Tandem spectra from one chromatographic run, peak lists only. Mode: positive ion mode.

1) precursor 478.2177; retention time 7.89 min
MZ|Relative (%)
112.1117|100
238.2161|8
332.2943|5
350.3045|50
478.2158|12

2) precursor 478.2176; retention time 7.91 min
MZ|Relative (%)
112.1117|100
238.2158|9
332.2944|4
350.3044|51
478.2133|14

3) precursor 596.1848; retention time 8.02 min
MZ|Relative (%)
62.0597|10
95.0852|5
112.1118|5
113.0956|5
155.0099|10
173.0209|5
216.0625|6
217.1949|11
235.2053|25
236.2097|5
271.2266|8
278.2472|10
309.2419|100
310.2453|23
327.2526|25
328.2554|7
374.1455|7
455.1644|6

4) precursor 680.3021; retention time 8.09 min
MZ|Relative (%)
156.1017|35
208.1694|14
282.2061|100
283.2097|21
310.2009|40
322.2371|36
438.1129|71
439.1162|19
442.3304|11
460.3415|19
478.3517|18
516.3676|60
517.3708|32
534.3779|93
535.3813|53
552.3888|77
553.3925|44
680.2990|28

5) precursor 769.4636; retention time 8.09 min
MZ|Relative (%)
54.0758|5
64.9033|5
94.9238|5
109.1119|6
117.9868|6
127.9101|6
133.9678|6
157.1110|6
182.9793|6
183.9227|5
208.1195|6
229.2329|6
303.9676|6
442.0279|6
709.4357|13
751.4363|11
769.4633|100

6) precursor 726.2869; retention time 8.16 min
MZ|Relative (%)
111.0801|7
128.1063|4
156.1014|5
348.2520|7
494.3272|9
512.3356|100
513.3399|13
530.3201|4
548.3373|15
549.3365|4
562.3726|8
566.3381|4
598.3648|4
676.2470|14
694.2655|8
708.4430|8
709.4354|3
726.2836|40

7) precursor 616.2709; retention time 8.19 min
MZ|Relative (%)
236.1489|4
470.3470|25
471.3503|7
488.3575|100
489.3607|28

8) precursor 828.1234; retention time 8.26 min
MZ|Relative (%)
346.1848|10
386.2161|8
466.2791|4
536.3201|100
537.3234|26
538.3356|39
539.3388|10
572.2953|5
664.2314|4

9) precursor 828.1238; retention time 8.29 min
MZ|Relative (%)
346.1853|10
373.2062|4
386.2150|5
466.2787|13
536.3203|100
537.3240|21
538.3363|32
539.3368|6
572.2957|5
664.2326|4

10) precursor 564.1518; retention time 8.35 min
MZ|Relative (%)
68.0327|40
95.0856|68
96.0810|100
97.0647|41
109.1009|49
114.0915|82
120.9261|42
165.0894|41
184.0737|65
349.0024|42
349.0769|65
433.0546|53
456.2753|60
458.0907|42
476.0967|92
494.2195|56
546.1382|40
546.3493|71

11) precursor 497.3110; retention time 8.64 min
MZ|Relative (%)
95.0852|61
107.0852|61
109.1009|66
121.1008|61
123.1166|74
133.1008|100
145.1010|68
149.0961|71
151.1115|58
163.1116|62
184.0726|95
369.1660|59
377.2280|90
437.2484|99
453.2598|68
461.1410|77
461.2693|60
479.2838|62

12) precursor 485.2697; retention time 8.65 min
MZ|Relative (%)
139.0152|24
201.0342|4
213.0519|9
285.2419|100
286.2455|11
405.2389|5
485.2726|14

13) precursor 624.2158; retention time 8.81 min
MZ|Relative (%)
86.0960|4
104.1066|51
155.0098|3
184.0729|100
239.2373|3
263.2364|3
337.2734|17
478.3305|4
496.3591|7

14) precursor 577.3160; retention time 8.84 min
MZ|Relative (%)
86.0960|23
184.0727|29
218.0831|4
232.1537|57
236.0945|100
341.2438|8
346.1647|3
431.2580|11
449.2417|3
459.2494|5
467.2398|17
559.2943|4
577.3138|26

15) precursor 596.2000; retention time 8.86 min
MZ|Relative (%)
56.0744|4
77.0805|3
87.0474|3
93.9757|3
110.8950|4
112.1117|100
145.9129|3
261.8830|4
269.0538|3
321.2965|4
338.9958|7
408.7508|3
414.3005|6
415.7770|3
566.5955|4

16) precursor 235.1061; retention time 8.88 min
MZ|Relative (%)
111.0533|20
151.0388|52
152.0420|3
235.1058|100

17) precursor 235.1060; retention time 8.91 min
MZ|Relative (%)
111.0533|17
151.0387|45
235.1058|100

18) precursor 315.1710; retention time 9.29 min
MZ|Relative (%)
114.9611|4
153.1022|4
154.1084|53
155.1120|4
170.0855|96
171.0891|7
186.1648|4
315.1709|100

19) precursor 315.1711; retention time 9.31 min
MZ|Relative (%)
114.9610|3
153.1020|3
154.1082|33
170.0854|66
181.0864|2
186.1647|3
315.1705|100

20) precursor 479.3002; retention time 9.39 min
MZ|Relative (%)
86.0961|56
109.1017|11
121.1016|10
125.0001|10
135.0806|8
163.0159|20
181.0265|8
205.1228|9
211.0954|7
325.1640|9
353.2141|100
355.2833|14
365.2286|17
375.1958|26
399.3087|11
419.2549|38
420.2572|21
447.2696|28

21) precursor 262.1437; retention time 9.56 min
MZ|Relative (%)
242.0722|1
262.1435|100

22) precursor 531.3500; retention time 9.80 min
MZ|Relative (%)
341.3043|1
531.3491|100

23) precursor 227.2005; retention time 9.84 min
MZ|Relative (%)
95.0847|1
227.1997|100

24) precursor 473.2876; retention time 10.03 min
MZ|Relative (%)
455.3577|4
473.2854|100

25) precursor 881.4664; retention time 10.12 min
MZ|Relative (%)
56.9215|2
81.9961|2
166.8294|2
374.6600|2
388.2596|2
511.3013|2
539.3007|10
540.2941|5
562.0790|2
581.1998|2
623.8831|2
720.7546|2
828.5616|2
838.4656|6
845.0035|2
863.4449|2
864.4448|5
881.4613|100

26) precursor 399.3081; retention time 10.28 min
MZ|Relative (%)
142.9384|1
399.3075|100

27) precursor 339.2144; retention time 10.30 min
MZ|Relative (%)
83.0853|1
97.1009|1
111.1168|1
322.2471|1
339.2138|100

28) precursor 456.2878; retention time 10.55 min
MZ|Relative (%)
98.0961|12
138.1275|5
156.1380|100
456.2862|20

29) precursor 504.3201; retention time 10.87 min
MZ|Relative (%)
53.9208|23
57.9606|21
60.0894|21
255.1465|21
352.8108|24
383.7356|27
396.4617|26
398.3622|61
504.3183|100

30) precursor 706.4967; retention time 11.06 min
MZ|Relative (%)
75.0272|3
81.0532|3
85.1016|3
88.0754|3
89.9216|3
327.0787|11
328.0832|8
359.6822|3
439.2024|10
442.9342|3
453.2185|13
454.2187|14
495.2646|100
542.4838|4
551.3268|93
580.3641|13
607.3939|23
680.1151|4

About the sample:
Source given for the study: environmental samples
MS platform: LTQ Orbitrap Elite
Preparation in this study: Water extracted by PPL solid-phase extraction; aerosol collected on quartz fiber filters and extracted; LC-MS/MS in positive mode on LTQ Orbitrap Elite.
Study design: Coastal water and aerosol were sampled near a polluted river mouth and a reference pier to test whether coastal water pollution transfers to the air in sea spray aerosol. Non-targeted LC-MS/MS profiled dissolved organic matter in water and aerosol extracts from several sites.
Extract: PPL solid-phase extraction
Setting: surf zone
Method: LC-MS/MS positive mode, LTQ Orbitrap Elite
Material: seawater or river water
Latitude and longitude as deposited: 32.87 N, 117.26 W
Study: IB2020 Ocean-Air transport Non-targted MS/MS pos mode (partial)
Tags: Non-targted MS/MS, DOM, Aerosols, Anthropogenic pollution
